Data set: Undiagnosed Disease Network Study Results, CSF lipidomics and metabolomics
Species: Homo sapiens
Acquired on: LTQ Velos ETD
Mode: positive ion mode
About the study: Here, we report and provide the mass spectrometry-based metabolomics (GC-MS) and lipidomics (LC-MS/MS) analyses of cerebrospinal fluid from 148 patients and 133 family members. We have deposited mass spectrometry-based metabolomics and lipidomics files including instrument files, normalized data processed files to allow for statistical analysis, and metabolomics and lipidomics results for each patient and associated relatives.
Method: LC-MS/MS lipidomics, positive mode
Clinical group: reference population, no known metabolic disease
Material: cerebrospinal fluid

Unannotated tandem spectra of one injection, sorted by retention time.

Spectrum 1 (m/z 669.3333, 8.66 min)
S (> 33 %): [369.1842 / 557.2082 / 613.2714 / 669.3347]
M (8–33 %): [181.0267 / 245.0948 / 283.1104 / 313.1213]
W (≤ 8 %): [189.0318 / 339.1731 / 383.1999 / 501.1465]

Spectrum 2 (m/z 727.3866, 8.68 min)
S (> 33 %): [669.4177 / 671.3228]
M (8–33 %): [427.1856]
W (≤ 8 %): [595.5440 / 667.4517 / 676.6954]

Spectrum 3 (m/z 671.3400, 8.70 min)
S (> 33 %): [369.1844 / 370.1875 / 558.2125 / 614.2753 / 615.2776 / 671.3410]
M (8–33 %): [181.0268 / 245.0949 / 283.1107 / 284.1136 / 313.1214 / 314.1248 / 371.1901 / 557.2092 / 559.2147 / 613.2717]
W (≤ 8 %): [182.0305 / 189.0321 / 227.0473 / 246.0984 / 315.1270 / 502.1501]

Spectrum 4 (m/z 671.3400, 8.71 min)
S (> 33 %): [614.4296 / 615.2892]
M (8–33 %): [613.6479]
W (≤ 8 %): [369.2514 / 370.2789 / 558.3197]

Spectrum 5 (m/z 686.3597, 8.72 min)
S (> 33 %): [669.4769]
M (8–33 %): [582.9439 / 627.5044]
W (≤ 8 %): [223.2451 / 301.3153 / 344.8376 / 435.1740 / 459.4463 / 477.2741 / 503.5194 / 590.4548 / 609.5568 / 626.7601 / 629.2417 / 651.1927 / 652.4604 / 654.2266 / 668.4284]

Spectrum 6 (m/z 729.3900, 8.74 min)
S (> 33 %): [669.4637 / 670.3738]
M (8–33 %): [613.3950]
W (≤ 8 %): [475.1505 / 614.4354 / 671.4773]

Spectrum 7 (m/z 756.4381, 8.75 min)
S (> 33 %): [669.3324]
M (8–33 %): [613.3170]
W (≤ 8 %): [670.3713 / 733.7112 / 738.2538]

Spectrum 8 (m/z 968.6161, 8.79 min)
S (> 33 %): [369.1843 / 557.2088 / 613.2720 / 669.3350]
M (8–33 %): [181.0269 / 283.1108 / 300.2910 / 313.1213]
W (≤ 8 %): [245.0949 / 283.2650 / 383.1986 / 501.1446]

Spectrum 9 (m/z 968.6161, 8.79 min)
S (> 33 %): [669.4257]
M (8–33 %): [300.2989 / 613.3491]

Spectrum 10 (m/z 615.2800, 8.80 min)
S (> 33 %): [313.1210 / 314.1244 / 315.1266 / 559.2144 / 615.2770]
M (8–33 %): [181.0267 / 283.1107 / 284.1134 / 369.1841 / 370.1869 / 371.1896 / 503.1507 / 558.2122]
W (≤ 8 %): [175.0166 / 182.0302 / 183.0308 / 189.0317 / 227.0479 / 228.0508 / 245.0947 / 246.0978 / 285.1162 / 502.1492]

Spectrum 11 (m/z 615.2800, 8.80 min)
S (> 33 %): [559.2309]
M (8–33 %): [558.3149]
W (≤ 8 %): [557.4498]

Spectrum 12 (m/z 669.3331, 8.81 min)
S (> 33 %): [313.1213 / 369.1843 / 557.2083 / 613.2714 / 669.3349]
M (8–33 %): [181.0268 / 283.1104]
W (≤ 8 %): [189.0319 / 227.0479 / 245.0949 / 383.2001 / 501.1466]

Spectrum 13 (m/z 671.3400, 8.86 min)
S (> 33 %): [369.1843 / 370.1875 / 371.1900 / 558.2125 / 559.2148 / 614.2753 / 615.2775 / 671.3407]
M (8–33 %): [181.0268 / 245.0950 / 283.1107 / 284.1143 / 313.1213 / 314.1249 / 315.1262 / 557.2103 / 613.2701]
W (≤ 8 %): [182.0302 / 189.0314 / 227.0468 / 246.0985 / 340.1769 / 502.1490]

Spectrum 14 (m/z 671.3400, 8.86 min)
S (> 33 %): [614.3792 / 615.2960]
M (8–33 %): [613.4697]
W (≤ 8 %): [369.2037 / 370.2256 / 558.2694 / 559.2621]

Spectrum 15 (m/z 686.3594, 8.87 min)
S (> 33 %): [669.3433]
M (8–33 %): [627.3585]

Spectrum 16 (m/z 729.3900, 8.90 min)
S (> 33 %): [669.3746 / 670.4109 / 671.3675]
M (8–33 %): [711.5645]
W (≤ 8 %): [267.1396 / 613.3550 / 614.3533 / 641.3809 / 644.6551 / 710.5636 / 712.7653]

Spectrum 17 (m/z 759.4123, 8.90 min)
S (> 33 %): [401.2108]
M (8–33 %): [227.0694 / 241.0634 / 245.0951 / 575.3504 / 701.3621]
W (≤ 8 %): [189.0320 / 345.1462 / 363.1729 / 371.2011]

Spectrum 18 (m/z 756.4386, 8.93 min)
S (> 33 %): [669.4824 / 756.4312]
M (8–33 %): [613.3815 / 670.4293 / 671.4584 / 696.6394 / 697.5535 / 698.5601 / 699.4679 / 720.1851 / 721.3887 / 731.1789 / 738.4357 / 739.5593 / 747.5515]
W (≤ 8 %): [500.1281 / 537.5355 / 546.3308 / 607.6007 / 625.5163 / 637.6268 / 655.2036 / 658.4986 / 668.5074 / 673.4017 / 679.4914 / 693.3224 / 695.0468 / 695.9601 / 710.8051 / 712.2068 / 713.3580 / 723.6957 / 724.6357 / 726.8954 / 737.7355]

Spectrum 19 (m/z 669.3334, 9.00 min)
S (> 33 %): [369.1848 / 557.2083 / 613.2714 / 669.3342]
M (8–33 %): [181.0268 / 195.0426 / 245.0950 / 283.1105 / 313.1213]
W (≤ 8 %): [189.0318 / 229.0999 / 339.1735 / 383.1996 / 385.2154 / 501.1459]

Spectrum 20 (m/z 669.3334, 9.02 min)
S (> 33 %): [613.3290]
M (8–33 %): [369.2155 / 669.3346]
W (≤ 8 %): [385.2068 / 557.2259]

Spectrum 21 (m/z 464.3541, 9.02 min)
S (> 33 %): [221.1234 / 222.1295]
M (8–33 %): [164.1015 / 236.1231 / 400.3028]
W (≤ 8 %): [161.1019 / 162.0859 / 162.1082 / 163.0952 / 189.0970 / 190.1031 / 235.1168 / 399.2957 / 431.3225 / 432.3289]

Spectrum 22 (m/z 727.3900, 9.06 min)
S (> 33 %): [369.2199 / 385.2152 / 669.3727]
M (8–33 %): [184.0741]
W (≤ 8 %): [229.0985 / 245.0930 / 613.2649]

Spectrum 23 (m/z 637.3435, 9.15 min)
S (> 33 %): [353.1893 / 581.2856 / 637.3453]
M (8–33 %): [165.0318 / 297.1265 / 525.2236]
W (≤ 8 %): [241.0637 / 393.0884 / 525.1592]

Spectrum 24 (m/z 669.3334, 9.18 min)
S (> 33 %): [195.0427 / 557.2087 / 613.2718]
M (8–33 %): [229.1001 / 245.0951 / 363.1739 / 369.2164 / 385.2158 / 669.3325]
W (≤ 8 %): [165.0319 / 181.0270 / 307.1111 / 313.1216 / 501.1468 / 558.2116 / 614.2769]

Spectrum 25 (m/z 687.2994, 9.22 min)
S (> 33 %): [387.1505 / 575.1751 / 631.2378]
M (8–33 %): [198.9930 / 331.0873 / 519.1122 / 687.3010]

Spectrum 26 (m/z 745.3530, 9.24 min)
S (> 33 %): [727.5505 / 728.6392]
M (8–33 %): [255.2205 / 499.5506 / 517.1782 / 615.3809 / 657.3724 / 660.4470 / 669.2915 / 683.1086 / 685.4098 / 686.4393 / 687.2272 / 699.8198 / 701.5411 / 702.5023 / 709.3992 / 715.4288]
W (≤ 8 %): [229.2417 / 268.1775 / 325.1098 / 393.7454 / 445.3226 / 513.3723 / 515.4189 / 541.2979 / 542.4725 / 555.4578 / 561.3444 / 593.5932 / 637.3626 / 640.5210 / 643.3982 / 682.1750 / 707.1016 / 737.1102]

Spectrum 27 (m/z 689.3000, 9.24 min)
S (> 33 %): [389.1478 / 577.1727 / 633.2359]
M (8–33 %): [200.9899 / 333.0846 / 387.1505 / 388.1539 / 521.1099 / 576.1785 / 632.2412 / 689.2994]
W (≤ 8 %): [198.9929 / 331.0873 / 332.0909 / 520.1155 / 575.1757 / 631.2358]

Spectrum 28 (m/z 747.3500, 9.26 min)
S (> 33 %): [687.2986 / 688.5016 / 728.9570 / 729.7131 / 730.4756]
M (8–33 %): [545.1023 / 617.2258 / 631.4766 / 669.6136 / 689.4308 / 702.7159 / 711.6124 / 715.2446 / 719.4631 / 726.9429 / 739.0368]
W (≤ 8 %): [373.2921 / 429.2077 / 503.1700 / 531.4202 / 541.2229 / 547.2606 / 548.2654 / 557.4354 / 559.3167 / 618.3991 / 619.2604 / 645.1708 / 651.7041 / 657.7540 / 659.6148 / 661.3629 / 684.4490 / 690.2505 / 722.1129 / 731.6672]

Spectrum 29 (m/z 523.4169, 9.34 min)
S (> 33 %): [401.3203 / 465.3092]
M (8–33 %): [433.3008 / 491.3512]
W (≤ 8 %): [463.3096 / 505.3160]

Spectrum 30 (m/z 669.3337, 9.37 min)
S (> 33 %): [195.0425 / 369.1846 / 557.2079 / 613.2711 / 669.3333]
M (8–33 %): [181.0268 / 245.0947 / 283.1104 / 313.1211]
W (≤ 8 %): [189.0320 / 229.0999 / 363.1729 / 383.1993 / 385.2153 / 501.1461]
